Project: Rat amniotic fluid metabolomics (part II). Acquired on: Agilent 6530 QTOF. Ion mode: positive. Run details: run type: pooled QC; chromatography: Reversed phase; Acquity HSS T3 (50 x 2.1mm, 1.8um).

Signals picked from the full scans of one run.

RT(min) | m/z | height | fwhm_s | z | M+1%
24.61 | 788.557 | 3.4e4 | 4 | 1 | 52
24.61 | 381.742 | 2.6e4 | 3 | 2 | 46
24.61 | 881.756 | 2.6e4 | 10 | 1 | 62
24.61 | 562.518 | 2.1e4 | 3 | 1 | 40
24.61 | 709.553 | 2.0e4 | 6 | 1 | 53
24.61 | 799.677 | 1.8e4 | 7 | 1 | 53
24.61 | 797.662 | 1.8e4 | 6 | 1 | 58
24.61 | 766.571 | 1.7e4 | 4 | 1 | 53
24.61 | 910.719 | 2.7e4 | 14 | - | -
24.61 | 917.718 | 1.3e4 | 14 | 1 | 70
24.66 | 814.559 | 1.8e4 | 3 | - | -
24.67 | 756.553 | 2.7e5 | 6 | 1 | 43
24.67 | 734.572 | 1.2e5 | 6 | 1 | 43
24.68 | 386.763 | 5.8e4 | 5 | 2 | 47
24.68 | 824.539 | 1.4e4 | 6 | 1 | 50
24.75 | 709.553 | 1.3e4 | 6 | - | -
24.76 | 790.572 | 3.0e4 | 4 | 1 | 53
24.76 | 768.589 | 1.4e4 | 5 | 1 | 56
24.80 | 840.533 | 1.3e4 | 8 | 1 | 52
24.81 | 782.570 | 3.0e5 | 7 | 1 | 47
24.81 | 760.588 | 2.0e5 | 5 | 1 | 45
24.81 | 844.539 | 1.3e4 | 5 | 1 | 52
24.81 | 399.771 | 1.2e5 | 6 | 2 | 48
24.81 | 779.561 | 2.1e4 | 4 | 2 | 94
24.81 | 783.066 | 1.8e4 | 5 | - | -
24.81 | 478.331 | 1.8e4 | 6 | 1 | 30
24.82 | 850.556 | 1.4e4 | 8 | 1 | 52
24.89 | 816.588 | 3.3e4 | 5 | 1 | 50
24.90 | 856.587 | 4.3e4 | 5 | 1 | 52
24.90 | 794.605 | 1.5e4 | 5 | 1 | 53
24.90 | 436.781 | 1.3e4 | 5 | 2 | 51
24.92 | 709.555 | 2.0e4 | 7 | 1 | 51
24.93 | 917.720 | 1.3e4 | 7 | 1 | 62
24.94 | 685.555 | 1.2e4 | 7 | 1 | 48
24.97 | 768.556 | 1.6e4 | 4 | 1 | 50
25.00 | 832.585 | 2.7e5 | 6 | 1 | 52
25.00 | 810.602 | 1.8e5 | 6 | 1 | 48
25.00 | 424.778 | 8.7e4 | 5 | 2 | 49
25.00 | 829.573 | 1.6e4 | 4 | 2 | 105
25.00 | 506.361 | 1.2e4 | 9 | 1 | 35
25.01 | 833.079 | 1.7e4 | 4 | - | -
25.06 | 808.584 | 1.8e5 | 5 | 1 | 49
25.06 | 786.601 | 9.2e4 | 6 | 1 | 50
25.06 | 412.778 | 5.4e4 | 6 | 2 | 51
25.15 | 917.723 | 1.4e4 | 17 | 1 | 63
25.16 | 687.502 | 1.7e4 | 4 | 1 | 47
25.16 | 742.572 | 1.4e4 | 6 | 1 | 47
25.23 | 776.559 | 1.4e4 | 5 | 1 | 47
25.23 | 407.756 | 1.3e4 | 5 | 2 | 56
25.25 | 935.730 | 2.0e4 | 28 | 1 | 63
25.26 | 663.496 | 2.3e4 | 5 | 1 | 45
25.27 | 709.554 | 2.9e4 | 15 | 1 | 51
25.30 | 746.606 | 3.0e4 | 6 | 1 | 48
25.31 | 392.780 | 1.3e4 | 5 | 2 | 48
25.31 | 768.588 | 3.9e4 | 5 | 1 | 51
25.33 | 834.598 | 1.5e4 | 5 | - | -
25.33 | 781.619 | 1.5e4 | 4 | - | -
25.35 | 759.638 | 1.2e4 | 6 | 1 | 55
25.38 | 685.438 | 1.6e5 | 5 | 1 | 45
25.38 | 685.549 | 6.3e4 | 17 | 1 | 47
25.38 | 708.514 | 3.3e4 | 5 | - | -
25.38 | 736.544 | 2.5e4 | 5 | 1 | 53
25.38 | 709.539 | 2.3e4 | 4 | - | -
25.38 | 663.458 | 1.7e4 | 4 | 1 | 47
25.38 | 392.232 | 1.3e4 | 5 | - | -
25.45 | 762.601 | 2.1e4 | 6 | 1 | 47
25.45 | 784.584 | 2.1e4 | 6 | - | -
25.45 | 400.777 | 1.6e4 | 6 | 2 | 51
25.55 | 895.727 | 1.9e4 | 36 | - | -
25.57 | 893.721 | 9.5e4 | 36 | 1 | 61
25.62 | 413.785 | 2.4e4 | 7 | 2 | 51
25.63 | 810.598 | 4.4e4 | 7 | - | -
25.63 | 788.616 | 3.3e4 | 7 | 1 | 51
25.67 | 639.496 | 4.6e4 | 5 | 1 | 42
25.70 | 811.663 | 3.0e4 | 4 | - | -
25.70 | 833.650 | 2.9e4 | 5 | 1 | 55
25.70 | 425.311 | 2.6e4 | 7 | 2 | 53
25.75 | 727.564 | 3.5e4 | 21 | 1 | 52
25.76 | 689.513 | 1.7e4 | 6 | 1 | 46
25.78 | 615.497 | 4.3e4 | 5 | 1 | 43
25.91 | 665.512 | 3.6e4 | 6 | 1 | 46
25.93 | 806.650 | 1.6e4 | 6 | 1 | 50
25.97 | 174.957 | 1.3e4 | 65 | - | -
26.02 | 641.514 | 3.7e4 | 6 | 1 | 44
26.03 | 168.983 | 3.9e4 | 89 | - | -
26.05 | 703.752 | 4.1e4 | 10 | 1 | 49
26.05 | 186.998 | 2.5e4 | 28 | - | -
26.06 | 703.566 | 4.2e4 | 11 | 1 | 48
26.07 | 832.901 | 1.9e4 | 3 | 1 | 61
26.07 | 919.737 | 2.6e4 | 14 | - | -
26.07 | 832.667 | 2.1e4 | 5 | 1 | 55
26.07 | 875.710 | 1.3e4 | 59 | - | -
26.10 | 167.024 | 2.3e4 | 28 | - | -
26.12 | 185.002 | 5.9e4 | 28 | 1 | 8
26.12 | 875.960 | 1.2e4 | 26 | 1 | 64
26.16 | 99.965 | 2.3e4 | 28 | - | -
26.17 | 168.994 | 3.9e4 | 28 | - | -
26.17 | 145.960 | 2.4e4 | 28 | - | -
26.22 | 141.000 | 2.1e4 | 28 | - | -
26.29 | 591.644 | 2.6e4 | 5 | 1 | 43
